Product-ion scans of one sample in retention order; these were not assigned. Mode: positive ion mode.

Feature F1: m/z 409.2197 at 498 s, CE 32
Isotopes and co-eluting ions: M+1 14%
mz,intensity
409.2201,999
391.2107,34
129.1022,23
302.8230,18
84.0816,17
70.0655,15
136.0748,14

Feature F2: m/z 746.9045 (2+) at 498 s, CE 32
mz,intensity
746.9035,999
116.0708,418
129.1026,304
207.1123,175
120.0810,139
110.0718,120
374.1691,97
235.1086,69
737.8957,68
363.1675,62
201.1239,59
231.1140,59
186.1244,56
136.0759,53
234.1100,49
147.0770,44
130.0498,42
419.2274,40
737.4007,37
129.0679,31
738.3917,30
548.2692,28

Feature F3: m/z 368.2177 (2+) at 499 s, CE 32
mz,intensity
368.2206,999
84.0810,689
110.0717,240
446.2993,196
336.1140,149
129.1028,137
428.2912,135
147.1131,119
359.2162,102
172.0411,93
350.2086,91
456.2815,87
470.9723,70
645.0570,69
234.9078,67
472.5214,59
154.9296,58

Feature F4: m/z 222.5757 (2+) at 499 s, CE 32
mz,intensity
225.0432,999
84.0445,336
215.5684,114
207.0311,103
227.0217,95
172.0284,81
128.0366,64
329.0791,56
206.5627,56
119.0314,55
190.0386,42
137.0496,40
116.0704,36
303.1021,33
120.0806,30
209.0114,30
347.0949,26
154.0181,25
216.0700,24
70.0652,24

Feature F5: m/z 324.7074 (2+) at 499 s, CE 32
mz,intensity
324.7079,999
315.7025,801
175.1190,386
110.0716,356
316.2037,303
156.5929,255
312.1769,155
70.0652,109
112.0870,108
306.6993,95
428.2916,66
307.1959,51
116.0700,51
156.0769,45
158.0928,41
157.0951,39
187.1086,38
60.0557,37
474.3014,37
159.1160,36
292.7000,35
156.5663,33

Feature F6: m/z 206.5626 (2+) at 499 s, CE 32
mz,intensity
191.9720,999
177.9566,910
145.9668,770
127.9564,438
159.9465,386
163.9774,286
141.9355,151
144.9592,145
178.9574,129
116.0533,128
192.9703,126
83.9300,117
173.9609,112
102.9485,93
146.9689,88
84.9599,85
128.9574,72
84.0447,68
119.9511,61
146.9964,60
84.9378,56
165.0074,48

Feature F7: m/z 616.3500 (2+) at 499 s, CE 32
mz,intensity
616.3506,999
201.1237,443
460.2802,296
86.0965,176
110.0714,123
129.1028,69
1003.5856,65
229.1196,64
705.4276,54
461.2859,54
502.2894,49
87.0552,43
183.1136,41
889.5455,41
88.0391,38
442.2700,37
141.1026,37
156.1020,34
1004.5775,33
818.4974,31
320.1551,31
601.3588,29

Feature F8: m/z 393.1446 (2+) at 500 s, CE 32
mz,intensity
116.0707,999
412.1171,333
430.1305,293
70.0651,165
329.0809,141
347.0915,77
231.1123,61
120.0804,60
149.0243,46
302.7625,40
301.0835,37
172.0284,35
413.1227,34
117.0723,33
431.1326,33
132.2810,28
100.9345,25
214.3186,24
187.1846,23

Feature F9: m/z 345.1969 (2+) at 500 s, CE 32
mz,intensity
209.1048,999
110.0712,944
331.0363,722
426.2742,641
296.9473,612
299.2025,605
355.1697,508
336.1950,466
209.7415,416
147.0754,409
600.3301,404
84.0440,399
130.0495,365
102.0556,355
129.6551,334
124.4303,333
69.1252,323
51.1855,323
65.8346,320

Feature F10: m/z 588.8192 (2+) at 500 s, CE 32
mz,intensity
588.8204,999
84.0808,194
120.0809,166
129.1023,142
462.2944,109
231.1132,108
110.0716,101
84.0446,67
147.1136,49
86.0966,48
130.0857,46
459.7701,42
444.2903,36
332.1927,34
569.3337,31
442.2545,29
186.0900,26
201.1233,25
570.3372,25
580.3153,23
1031.5210,23
235.1203,22

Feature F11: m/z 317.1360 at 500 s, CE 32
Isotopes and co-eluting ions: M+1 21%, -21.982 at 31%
mz,intensity
317.1374,999
291.1314,88
299.2022,79
56.9652,42
299.1328,31
223.0679,28

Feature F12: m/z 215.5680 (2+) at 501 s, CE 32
mz,intensity
84.0446,999
155.0870,721
169.1017,665
182.9025,632
173.1322,498
173.0963,483
99.0806,466
200.9514,456
84.0808,445
182.9416,412
84.9599,364
131.0858,351
188.0241,338
159.0797,318
197.1325,314
186.9342,279
168.9259,274
145.1033,265
184.9130,201
90.9470,187
172.0284,183
127.1224,180

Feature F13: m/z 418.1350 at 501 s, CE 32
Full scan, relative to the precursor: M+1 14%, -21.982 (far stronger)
mz,intensity
418.1351,999
160.0346,535
321.0824,55
70.0651,31
390.1440,28
293.0867,21
84.0443,17
362.1459,17
91.0542,14
303.0706,13
416.1352,13
159.9909,11
110.0719,11

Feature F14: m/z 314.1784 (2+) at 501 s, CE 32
mz,intensity
156.0770,999
110.0715,979
275.1251,944
317.2113,494
305.1743,430
299.2003,348
300.0626,246
314.1777,196
185.0959,142
293.1375,127
305.6754,114
281.1904,113
276.1281,111
258.0992,100
202.1087,99
147.0731,87
286.0399,85
296.1658,72
426.2801,72
247.1307,68
301.0589,67
300.2049,63

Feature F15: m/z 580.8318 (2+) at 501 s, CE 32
mz,intensity
580.8315,999
201.1236,673
460.2798,264
86.0965,261
110.0715,141
932.5372,84
229.1176,75
84.0807,69
156.1026,67
141.1016,67
634.3772,67
183.1107,57
818.4967,52
129.1021,50
466.7775,50
88.0394,49
461.2818,49
87.0554,46
756.3633,46
202.1278,41
84.0441,38
506.2898,38

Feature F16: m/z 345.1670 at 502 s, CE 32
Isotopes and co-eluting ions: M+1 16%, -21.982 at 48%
mz,intensity
345.1669,999
331.0385,47
296.9540,43
70.0653,25
189.7803,25

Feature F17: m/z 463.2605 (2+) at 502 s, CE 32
mz,intensity
110.0715,999
446.3026,792
147.0762,432
130.0487,334
418.2977,306
84.0445,299
101.0711,202
624.3696,176
779.4433,161
431.0953,151
452.2258,141
454.7489,129
447.3021,115
454.2600,113
84.0808,113
376.2286,112
571.3497,106
642.3893,106
284.1354,103
314.1169,100
86.0966,98
102.0551,92

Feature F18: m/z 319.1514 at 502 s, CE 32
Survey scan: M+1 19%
mz,intensity
319.1518,999
301.1392,25
202.8729,19
218.8683,15
153.8788,9

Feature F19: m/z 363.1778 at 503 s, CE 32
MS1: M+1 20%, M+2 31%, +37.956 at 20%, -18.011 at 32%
mz,intensity
363.1775,999
345.1641,70
301.1789,42
273.8513,20
346.3508,17
86.0969,16

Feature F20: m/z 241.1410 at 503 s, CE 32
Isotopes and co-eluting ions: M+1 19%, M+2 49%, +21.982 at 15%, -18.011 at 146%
mz,intensity
209.1151,999
183.9126,472
177.0889,464
229.0019,234
201.9240,219
227.0190,203
227.9388,161
105.0338,120
211.0299,86
229.9157,79
192.9809,52
55.9345,45
95.0743,44
203.9378,40

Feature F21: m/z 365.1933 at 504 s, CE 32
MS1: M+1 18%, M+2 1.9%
mz,intensity
365.1936,999
347.1837,45

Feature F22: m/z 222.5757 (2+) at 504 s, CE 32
mz,intensity
225.0430,999
84.0445,238
207.0323,96
227.0217,86
215.5680,77
128.0365,60
172.0285,48
206.5630,43
209.0116,42
329.0806,34
190.0398,34
119.0311,32
116.0704,30
303.1021,30
120.0804,25
137.0482,21

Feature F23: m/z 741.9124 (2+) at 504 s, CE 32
mz,intensity
741.9160,999
129.1024,457
240.1343,126
147.0765,113
595.3448,86
130.0499,73
577.3355,55
694.4125,54
260.1604,54
197.1289,53
216.0979,51
186.1244,49
660.3711,46
789.4114,44
888.4797,38
195.1135,30
129.0664,25
823.4619,25
258.1455,25
643.3471,23
668.8737,21
654.8835,21

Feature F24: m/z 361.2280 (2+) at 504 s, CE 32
mz,intensity
361.2304,999
74.0601,255
84.0809,242
110.0715,201
120.0654,176
428.2903,158
446.3022,118
352.2214,102
102.0554,84
343.2236,62
584.3761,61
129.1024,60
310.7060,52
620.3996,52
155.0931,49
56.0496,44
301.2201,43
602.3912,42
456.2898,38
556.3936,36
411.2680,33
343.7175,32

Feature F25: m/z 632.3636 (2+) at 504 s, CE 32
mz,intensity
632.3634,999
201.1236,430
462.2967,286
110.0716,108
229.1189,68
1035.5941,59
463.3031,50
129.1020,48
518.3089,48
921.5711,44
737.4537,44
623.8576,40
141.1023,37
120.0810,36
183.1131,35
259.1424,32
623.3609,31
156.1025,30
850.5272,30
618.3785,29
343.1645,28
88.0394,28

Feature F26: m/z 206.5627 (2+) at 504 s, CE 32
mz,intensity
191.9720,999
177.9566,901
145.9667,737
127.9562,468
159.9460,412
163.9775,290
192.9701,136
141.9351,135
83.9298,128
144.9591,120
178.9576,116
116.0535,109
173.9605,106
146.9682,90
84.9601,87
102.9491,83
146.9964,70
174.9912,58
130.9433,54
119.9512,54
160.9478,54
165.0074,51

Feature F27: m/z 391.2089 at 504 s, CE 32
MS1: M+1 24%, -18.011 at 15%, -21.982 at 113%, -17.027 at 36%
mz,intensity
391.2099,999
149.0235,583
329.2061,122
167.0340,84
71.0855,60

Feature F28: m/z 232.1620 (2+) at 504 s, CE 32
mz,intensity
183.9124,999
121.0844,818
120.0807,657
187.0964,602
85.0286,595
143.0701,589
186.0918,512
201.0432,500
84.0441,449
214.1503,417
217.9545,384
201.9228,338
219.0239,310
173.0479,304
199.9440,288
84.9602,270
173.0814,215
223.1559,214
205.0105,204
174.1249,196
215.5692,182
100.1126,178

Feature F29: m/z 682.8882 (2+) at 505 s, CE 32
mz,intensity
682.8904,999
110.0714,520
201.1240,384
462.2981,283
120.0812,181
129.1025,167
136.0755,158
229.1191,69
674.3666,63
673.8773,58
101.0712,58
102.0552,56
245.0791,50
744.3907,49
183.1129,47
623.3470,46
744.8889,45
141.1025,43
156.1018,39
694.8497,39
463.3025,38
195.0856,38

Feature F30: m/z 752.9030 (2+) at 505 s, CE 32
mz,intensity
752.9088,999
129.1025,261
110.0715,123
910.4774,68
240.1354,55
147.0774,55
1023.5450,51
811.3934,50
130.0506,37
682.3525,36
679.8800,33
197.1284,32
680.3718,31
736.4084,30
120.0818,30
744.3761,29
743.8912,28
136.0764,27
595.3494,27
460.2826,26
623.3273,25
508.2911,24

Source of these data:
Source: Homo sapiens
Instrument: Thermo Q Exactive HF-X Orbitrap
Material: seminal plasma
Clinical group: normal semen quality
Birth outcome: Live birth
Run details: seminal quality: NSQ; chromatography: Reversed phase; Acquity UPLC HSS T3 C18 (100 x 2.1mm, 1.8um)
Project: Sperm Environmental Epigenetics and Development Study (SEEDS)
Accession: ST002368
